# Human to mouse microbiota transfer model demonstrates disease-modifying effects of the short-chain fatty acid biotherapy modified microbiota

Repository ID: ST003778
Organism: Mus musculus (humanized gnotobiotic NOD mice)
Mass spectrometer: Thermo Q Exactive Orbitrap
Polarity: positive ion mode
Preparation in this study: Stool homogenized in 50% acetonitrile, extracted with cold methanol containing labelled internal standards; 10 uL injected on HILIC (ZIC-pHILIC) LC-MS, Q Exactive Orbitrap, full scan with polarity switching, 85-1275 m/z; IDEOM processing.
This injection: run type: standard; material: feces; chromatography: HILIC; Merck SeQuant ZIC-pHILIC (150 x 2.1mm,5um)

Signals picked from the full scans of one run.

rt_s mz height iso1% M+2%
520 168.1236 7.9e4 - -
521 175.0831 1.6e5 - -
521 454.8476 8.0e4 - -
522 196.0972 8.6e4 - -
523 312.8931 7.8e4 - -
524 253.1800 8.8e4 - -
524 396.2188 7.4e4 - -
527 340.1899 2.5e5 38 -
527 212.1359 1.4e5 - -
527 453.2379 8.2e4 - -
527 396.8480 8.1e4 - -
527 285.2415 7.4e4 - -
528 284.8675 9.5e4 - -
528 259.1668 8.2e4 - -
528 552.8129 7.9e4 - -
528 396.8733 7.5e4 - -
529 218.8961 7.8e4 - -
530 100.1118 3.1e5 - -
530 212.0612 2.3e5 - -
530 212.1242 1.5e5 - -
530 340.3173 1.4e5 - -
530 130.1419 1.0e5 - -
531 102.0340 1.9e5 - -
531 453.4103 1.4e5 - -
531 130.1692 1.2e5 - -
531 203.1071 1.0e5 - -
531 244.1912 9.9e4 - -
531 308.5691 9.8e4 - -
531 121.0400 7.6e4 - -
532 332.1869 1.0e5 - -
533 402.0159 9.4e4 - -
534 153.1026 7.6e4 - -
535 340.1803 1.3e5 - -
535 130.1479 1.1e5 - -
535 227.2130 7.9e4 - -
536 143.0707 2.1e5 - -
536 498.3423 9.5e4 - -
537 210.1125 9.1e4 - -
537 238.1807 9.1e4 - -
537 102.0550 7.3e4 - -
538 88.0757 2.1e5 - -
538 195.0885 8.8e4 - -
538 171.1054 7.6e4 - -
539 100.1118 3.2e5 - -
539 348.7743 8.4e4 - -
539 340.8294 8.0e4 - -
540 319.8958 1.2e5 - -
540 340.1409 1.1e5 - -
541 203.0532 2.6e5 - -
541 130.1695 1.3e5 - -
541 227.1993 1.2e5 - -
541 352.2529 1.2e5 - -
541 99.0554 8.6e4 - -
542 117.0662 1.8e5 - -
542 156.0772 1.5e5 - -
542 106.0864 1.0e5 - -
542 140.0823 8.9e4 - -
542 126.0665 8.2e4 - -
542 154.0978 8.0e4 - -
542 183.1609 7.4e4 - -
543 424.0247 9.4e4 - -
543 626.8343 8.6e4 - -
544 238.0939 2.4e5 - -
544 256.1047 1.6e5 - -
544 126.0916 7.4e4 - -
545 312.1305 1.5e5 - -
546 352.8764 1.3e5 - -
548 132.1022 1.6e5 - -
548 227.1995 1.3e5 - -
548 90.0551 1.2e5 - -
548 182.1028 1.1e5 - -
548 130.9581 8.6e4 - -
549 345.0950 2.7e5 - -
549 164.0923 1.1e5 - -
549 268.1912 9.6e4 - -
549 304.2487 8.3e4 - -
549 310.2014 8.3e4 - -
549 174.1607 7.5e4 - -
550 240.1323 7.6e4 - -
550 218.8958 7.4e4 - -
551 212.1294 2.6e5 - -
551 340.3281 2.2e5 - -
551 480.8537 9.7e4 - -
551 738.8109 9.4e4 - -
551 353.2072 7.5e4 - -
551 253.1920 7.3e4 - -
553 136.0621 3.6e5 - -
553 212.1123 2.1e5 - -
553 88.0756 1.9e5 - -
553 227.1394 1.3e5 - -
553 396.8720 9.5e4 - -
553 187.0971 8.9e4 - -
553 218.1392 8.3e4 - -
554 355.2233 3.5e5 - -
554 414.8506 1.3e5 - -
554 102.0340 1.0e5 - -
554 130.1229 8.6e4 - -
554 137.0712 7.4e4 - -
555 462.3500 2.3e5 - -
555 340.1903 2.1e5 - -
555 146.0815 1.6e5 - -
555 212.1230 1.4e5 - -
555 165.0768 1.0e5 - -
555 125.0383 8.1e4 - -
555 226.1079 7.9e4 - -
556 294.2071 8.3e4 - -
557 337.2114 1.1e5 - -
557 373.1846 9.8e4 - -
557 235.9131 9.7e4 - -
557 453.2380 8.6e4 - -
557 502.8351 8.5e4 - -
557 147.9840 7.4e4 - -
557 395.2160 4.0e5 - -
557 654.8292 1.1e5 - -
557 356.2263 1.1e5 - -
557 120.9725 9.0e4 - -
557 317.1727 8.6e4 - -
558 373.2829 1.2e5 - -
558 289.6410 7.4e4 - -
559 462.8513 1.5e5 - -
559 340.8046 1.2e5 - -
559 277.7313 1.2e5 - -
559 332.2582 1.1e5 - -
559 227.1993 1.0e5 - -
560 142.0614 2.1e5 - -
560 162.0766 9.8e4 - -
561 348.7741 8.5e4 - -
561 218.8959 8.4e4 - -
562 632.8489 2.5e5 - -
562 308.5688 1.3e5 - -
562 442.9025 1.1e5 - -
562 260.0784 9.8e4 - -
563 453.2783 1.4e5 - -
563 227.1525 1.3e5 - -
563 122.0065 1.0e5 - -
563 243.1707 7.8e4 - -
564 165.0550 3.8e5 - -
564 147.0443 1.4e5 - -
564 187.1082 1.0e5 - -
564 732.7997 8.8e4 - -
564 613.4156 8.3e4 - -
564 454.3814 7.9e4 - -
564 156.1387 7.5e4 - -
566 340.2943 1.4e5 - -
566 216.1601 8.5e4 - -
567 212.1122 2.0e5 - -
568 236.1810 1.4e5 - -
568 195.0659 1.1e5 - -
568 141.0916 7.5e4 - -
569 88.0756 2.0e5 - -
569 212.0680 1.8e5 - -
569 229.1551 9.3e4 - -
569 376.2408 8.9e4 - -
569 480.8535 8.8e4 - -
570 340.2040 1.5e5 - -
570 206.1546 1.1e5 - -
570 116.1072 1.1e5 - -
570 702.4971 7.9e4 - -
571 148.0607 9.6e4 - -
571 268.1909 9.1e4 - -
571 195.0885 8.2e4 - -
571 153.0913 7.4e4 - -
571 168.0694 7.3e4 - -
572 284.8674 7.9e4 - -
573 570.8482 1.5e5 - -
573 253.1799 7.7e4 - -
573 422.1836 7.6e4 - -
574 114.0664 2.1e5 - -
574 564.8361 1.2e5 - -
574 884.7947 1.1e5 - -
574 682.5216 8.1e4 - -
574 167.1070 7.7e4 - -
575 212.0564 3.1e5 - -
575 340.3283 2.6e5 - -
575 340.1802 2.2e5 - -
575 694.8481 1.5e5 - -
575 120.0658 8.6e4 - -
576 716.8303 1.7e5 - -
576 800.8133 1.5e5 - -
576 227.1994 1.2e5 - -
576 337.2137 8.2e4 - -
578 498.3426 1.4e5 - -
578 353.2069 9.0e4 - -
578 530.8265 7.7e4 - -
579 702.4962 1.0e5 - -
580 212.0623 2.6e5 - -
580 212.1348 2.3e5 - -
580 340.3389 1.8e5 - -
580 290.8850 1.5e5 - -
580 268.1913 9.2e4 - -
580 453.2406 7.7e4 - -
580 418.8508 1.1e5 - -
580 144.1023 7.6e4 - -
581 296.0521 1.7e5 - -
581 212.0119 8.1e4 - -
581 190.0502 7.5e4 - -
582 340.3153 1.4e5 - -
582 285.2415 1.0e5 - -
582 454.3814 8.1e4 - -
583 334.8667 1.4e5 - -
583 227.1394 1.1e5 - -
583 536.8412 7.9e4 - -
584 508.8468 1.1e5 - -
584 192.1299 8.1e4 - -
584 552.8126 7.9e4 - -
584 344.2277 7.5e4 - -
585 219.1748 8.6e4 - -
586 210.1971 1.9e5 - -
586 188.0326 8.7e4 - -
586 357.2832 8.6e4 - -
587 546.7959 1.7e5 - -
587 358.8955 9.5e4 - -
587 816.7847 8.1e4 - -
587 235.9129 7.9e4 - -
587 113.3348 7.5e4 - -
588 446.8464 2.6e5 - -
588 228.2326 9.1e4 - -
588 226.1807 8.4e4 - -
588 310.2016 8.2e4 - -
588 230.1027 8.0e4 - -
589 89.0711 2.7e5 - -
589 302.5655 1.4e5 - -
589 227.1393 1.3e5 - -
589 212.0160 1.1e5 - -
589 862.8135 8.6e4 - -
589 236.1916 8.0e4 - -
590 212.0621 2.1e5 - -
590 307.2134 1.0e5 - -
590 317.1727 7.7e4 - -
590 352.2537 7.7e4 - -
591 120.0810 1.2e5 - -
591 244.1912 9.1e4 - -
591 201.0876 8.0e4 - -
592 142.1172 2.2e5 - -
592 216.0874 7.5e4 - -
593 88.0756 2.2e5 - -
593 182.0536 1.3e5 - -
593 340.0425 1.0e5 - -
593 142.1115 8.2e4 - -
594 212.1290 3.2e5 - -
594 212.0564 1.9e5 - -
594 208.1706 1.0e5 - -
594 393.3124 9.3e4 - -
595 452.3576 1.0e5 - -
595 187.1448 7.9e4 - -
596 348.9885 1.4e5 - -
596 284.2227 1.0e5 - -
598 265.0063 3.4e5 - -
598 778.8315 1.3e5 - -
599 189.0741 1.2e5 - -
599 102.0341 7.6e4 - -
599 122.5474 7.5e4 - -
600 243.0246 2.0e5 - -
600 432.9714 1.1e5 - -
600 212.1744 9.8e4 - -
600 332.1870 8.5e4 - -
600 185.0426 2.4e5 - -
600 480.8222 1.0e5 - -
600 326.2810 7.9e4 - -
600 198.1493 7.4e4 - -
601 235.6894 3.4e5 39 -
601 156.0772 2.9e5 - -
601 117.0661 2.5e5 - -
601 128.0821 2.3e5 - -
601 213.1236 2.1e5 - -
601 127.0868 1.9e5 - -
601 154.0979 1.8e5 - -
601 137.0819 1.7e5 - -
601 195.0886 1.7e5 - -
601 143.0818 1.6e5 - -
601 125.0712 1.5e5 - -
601 453.4103 1.5e5 - -
601 164.0926 1.0e5 - -
601 348.2575 1.0e5 - -
601 188.0924 1.0e5 - -
601 121.0286 1.0e5 - -
601 177.0916 1.0e5 - -
601 190.0506 9.3e4 - -
601 229.1555 9.3e4 - -
601 176.0922 9.0e4 - -
601 198.1133 8.4e4 - -
601 243.1707 8.1e4 - -
601 150.0767 8.1e4 - -
601 249.1579 8.1e4 - -
601 137.0711 7.9e4 - -
601 215.1038 7.9e4 - -
601 682.5200 7.9e4 - -
601 212.0123 7.8e4 - -
602 174.0767 1.0e5 - -
602 141.0512 1.0e5 - -
602 244.1186 8.7e4 - -
602 240.1323 8.6e4 - -
602 121.0399 8.4e4 - -
602 228.1617 7.9e4 - -
603 210.1157 1.0e5 - -
604 352.2534 1.0e5 - -
604 253.1799 8.2e4 - -
605 212.1123 3.8e5 14 -
605 220.1338 2.2e5 - -
605 192.0875 1.1e5 - -
606 116.1436 2.3e5 - -
606 199.2174 1.9e5 - -
606 340.1919 1.5e5 - -
606 340.7187 1.2e5 - -
606 396.2188 8.4e4 - -
607 362.0234 1.7e5 - -
607 227.1391 1.2e5 - -
607 884.7951 1.1e5 - -
607 227.1525 1.1e5 - -
607 130.9581 8.7e4 - -
607 257.1005 8.7e4 - -
608 167.0906 2.1e5 - -
608 120.9724 9.7e4 - -
608 418.8486 9.0e4 - -
608 253.1918 8.6e4 - -
608 648.8193 7.9e4 - -
608 626.8326 7.7e4 - -
608 421.1743 7.6e4 - -
609 552.8130 9.7e4 - -
610 268.1912 7.7e4 - -
611 402.0160 1.3e5 - -
611 542.8562 1.0e5 - -
611 738.8127 9.0e4 - -
612 334.8663 1.3e5 - -
612 393.3131 8.6e4 - -
613 115.0869 8.7e4 - -
613 227.1991 8.3e4 - -
613 196.0973 8.1e4 - -
613 138.0764 8.0e4 - -
614 162.0766 2.6e5 - -
614 137.0461 1.4e5 - -
614 414.8506 9.0e4 - -
614 212.0111 9.0e4 - -
615 100.1119 3.6e5 - -
615 198.0880 1.8e5 - -
615 240.1321 1.0e5 - -
615 171.1055 9.1e4 - -
615 233.9155 7.9e4 - -
615 424.0250 7.8e4 - -
615 304.2489 7.4e4 - -
616 105.9539 7.5e4 - -
617 212.1374 1.8e5 - -
617 118.0653 9.2e4 - -
618 212.1123 3.6e5 - -
618 88.0756 2.7e5 - -
618 198.1859 1.4e5 - -
618 344.0309 1.3e5 - -
618 155.1294 9.1e4 - -
618 198.1128 7.5e4 - -
619 472.3795 1.2e5 - -
619 617.9601 1.1e5 - -
619 120.0658 7.7e4 - -
619 212.1231 2.9e5 - -
619 132.1158 2.8e5 - -
619 322.0229 2.6e5 - -
619 595.9786 1.8e5 - -
619 366.0127 1.8e5 - -
619 340.3159 1.5e5 - -
619 125.0382 1.1e5 - -
619 218.1110 8.8e4 - -
620 387.9953 3.9e5 - -
620 154.0859 1.9e5 - -
620 427.9880 1.8e5 - -
620 493.9595 1.4e5 - -
620 252.1028 8.3e4 - -
621 168.0695 3.2e5 - -
621 237.1965 3.0e5 - -
621 340.2264 2.7e5 - -
621 132.1420 1.5e5 - -
621 203.1074 1.4e5 - -
622 88.0755 2.7e5 - -
622 343.1898 2.3e5 - -
622 316.0059 1.8e5 - -
622 445.1652 1.3e5 - -
622 329.1430 1.0e5 - -
622 221.1174 1.0e5 - -
622 126.0553 9.6e4 - -
622 527.9362 9.1e4 - -
623 176.0662 2.6e5 - -
623 173.1289 2.4e5 - -
623 133.0998 1.9e5 - -
623 381.9783 1.6e5 - -
623 533.9804 1.3e5 - -
623 701.9416 1.2e5 - -
624 212.0679 3.9e5 - -
624 144.1023 2.3e5 - -
624 449.9953 1.8e5 - -
624 679.4517 1.1e5 - -
624 144.9769 1.1e5 - -
624 370.2337 9.6e4 - -
624 106.0864 9.0e4 - -
624 113.3348 8.6e4 - -
624 252.1594 8.1e4 - -
625 87.0999 2.5e5 - -
625 251.0547 1.3e5 - -
625 421.9701 1.3e5 - -
625 182.1545 1.2e5 - -
625 245.1499 8.5e4 - -
625 315.1593 7.8e4 - -
626 209.1187 1.2e5 - -
